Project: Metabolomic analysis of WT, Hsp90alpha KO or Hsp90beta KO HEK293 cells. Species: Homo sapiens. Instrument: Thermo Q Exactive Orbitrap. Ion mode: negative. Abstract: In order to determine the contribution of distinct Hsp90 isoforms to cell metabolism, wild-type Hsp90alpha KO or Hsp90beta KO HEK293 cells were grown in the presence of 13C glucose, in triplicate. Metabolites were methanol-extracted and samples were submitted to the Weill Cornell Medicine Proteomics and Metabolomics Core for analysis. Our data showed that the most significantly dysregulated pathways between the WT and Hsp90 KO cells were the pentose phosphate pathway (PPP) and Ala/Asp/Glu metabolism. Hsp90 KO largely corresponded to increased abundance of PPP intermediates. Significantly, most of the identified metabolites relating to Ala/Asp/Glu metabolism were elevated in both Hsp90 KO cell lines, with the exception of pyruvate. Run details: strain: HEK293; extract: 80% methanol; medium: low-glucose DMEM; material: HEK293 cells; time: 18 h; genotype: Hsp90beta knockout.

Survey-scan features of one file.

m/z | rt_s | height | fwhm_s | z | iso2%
137.941 | 634 | 3.7e4 | 17 | - | -
221.059 | 634 | 3.3e4 | 10 | - | -
213.017 | 635 | 3.2e5 | 13 | - | -
787.130 | 635 | 3.0e5 | 13 | 1 | 19
174.947 | 635 | 2.0e5 | 20 | - | -
545.070 | 635 | 1.5e5 | 14 | - | -
173.082 | 635 | 1.3e5 | 29 | - | -
161.057 | 635 | 1.3e5 | 17 | - | -
323.056 | 635 | 6.9e4 | 11 | - | -
792.147 | 635 | 6.4e4 | 7 | - | -
239.129 | 635 | 4.7e4 | 20 | - | -
350.114 | 635 | 4.6e4 | 11 | - | -
348.107 | 635 | 3.5e4 | 11 | - | -
134.943 | 636 | 3.2e5 | 28 | - | -
578.030 | 636 | 2.8e5 | 13 | 1 | -
95.976 | 636 | 2.0e5 | 28 | - | -
339.063 | 636 | 1.4e5 | 12 | - | -
662.609 | 636 | 9.7e4 | 13 | - | -
77.567 | 636 | 9.6e4 | 12 | - | -
256.050 | 636 | 8.8e4 | 17 | - | -
184.061 | 636 | 6.4e4 | 17 | - | -
188.093 | 636 | 6.3e4 | 23 | - | -
91.031 | 636 | 6.0e4 | 22 | - | -
666.121 | 636 | 5.9e4 | 6 | - | -
723.073 | 636 | 5.4e4 | 12 | - | -
357.107 | 636 | 4.5e4 | 11 | - | -
73.570 | 636 | 4.1e4 | 7 | - | -
113.989 | 636 | 4.0e4 | 20 | - | -
705.103 | 637 | 1.4e5 | 13 | - | -
581.051 | 637 | 1.4e5 | 13 | - | -
206.049 | 637 | 1.1e5 | 16 | - | -
216.018 | 637 | 8.4e4 | 12 | - | -
261.066 | 637 | 7.9e4 | 22 | - | -
144.992 | 637 | 6.3e4 | 51 | - | -
446.145 | 637 | 6.3e4 | 6 | - | -
201.077 | 637 | 5.3e4 | 30 | - | -
155.035 | 637 | 4.0e4 | 12 | - | -
577.036 | 639 | 1.5e5 | 14 | - | -
667.125 | 639 | 1.3e5 | 16 | - | -
133.014 | 639 | 9.6e4 | 51 | - | -
877.176 | 639 | 7.9e4 | 8 | - | -
127.004 | 639 | 6.8e4 | 31 | - | -
171.981 | 639 | 6.4e4 | 46 | - | -
162.031 | 639 | 6.3e4 | 14 | - | -
213.008 | 639 | 6.0e4 | 10 | - | -
708.120 | 639 | 5.7e4 | 11 | - | -
139.017 | 639 | 4.4e4 | 8 | - | -
148.062 | 640 | 2.0e5 | 14 | - | -
358.126 | 640 | 1.7e5 | 17 | - | -
704.107 | 640 | 9.8e4 | 13 | - | -
421.158 | 640 | 7.9e4 | 12 | - | -
664.616 | 640 | 7.7e4 | 10 | 2 | -
362.103 | 640 | 7.4e4 | 22 | - | -
220.069 | 640 | 6.2e4 | 26 | - | -
135.895 | 640 | 6.1e4 | 32 | - | -
186.052 | 640 | 5.4e4 | 14 | - | -
228.051 | 641 | 2.8e5 | 13 | - | -
104.038 | 641 | 2.8e5 | 14 | - | -
349.111 | 641 | 2.7e5 | 22 | - | -
208.935 | 641 | 2.6e5 | 22 | - | -
272.007 | 641 | 2.3e5 | 14 | - | -
237.124 | 641 | 1.6e5 | 29 | - | -
389.126 | 641 | 1.3e5 | 19 | - | -
78.238 | 641 | 8.6e4 | 12 | - | -
104.042 | 641 | 8.6e4 | 10 | - | -
274.004 | 641 | 8.3e4 | 13 | - | -
361.045 | 641 | 8.1e4 | 13 | - | -
200.056 | 641 | 7.3e4 | 28 | - | -
88.988 | 641 | 7.3e4 | 34 | - | -
357.142 | 641 | 5.8e4 | 20 | - | -
203.056 | 641 | 5.8e4 | 12 | - | -
220.887 | 641 | 5.4e4 | 44 | - | -
350.103 | 641 | 5.0e4 | 12 | - | -
98.974 | 641 | 4.9e4 | 32 | - | -
96.973 | 641 | 4.1e4 | 20 | - | -
320.082 | 641 | 4.0e4 | 7 | - | -
312.132 | 642 | 9.5e4 | 13 | - | -
725.085 | 642 | 6.9e4 | 12 | - | -
778.033 | 642 | 6.1e4 | 16 | - | -
167.046 | 642 | 4.8e4 | 31 | - | -
350.093 | 642 | 4.7e4 | 10 | - | -
143.022 | 644 | 2.0e5 | 13 | - | -
213.936 | 644 | 9.1e4 | 11 | - | -
199.955 | 644 | 8.9e4 | 10 | - | -
351.108 | 644 | 8.3e4 | 25 | - | -
377.113 | 644 | 6.5e4 | 13 | - | -
136.892 | 645 | 1.9e5 | 35 | - | -
197.958 | 645 | 1.1e5 | 11 | - | -
314.138 | 645 | 9.2e4 | 18 | - | -
170.057 | 645 | 9.0e4 | 30 | - | -
324.061 | 645 | 8.5e4 | 24 | - | -
162.077 | 645 | 8.3e4 | 11 | - | -
282.065 | 645 | 8.2e4 | 16 | - | -
108.902 | 645 | 7.1e4 | 26 | - | -
219.952 | 645 | 5.9e4 | 5 | - | -
417.109 | 645 | 5.5e4 | 11 | - | -
230.103 | 645 | 5.1e4 | 26 | - | -
168.836 | 645 | 4.8e4 | 10 | - | -
165.067 | 645 | 4.6e4 | 37 | - | -
187.072 | 645 | 4.5e4 | 30 | - | -
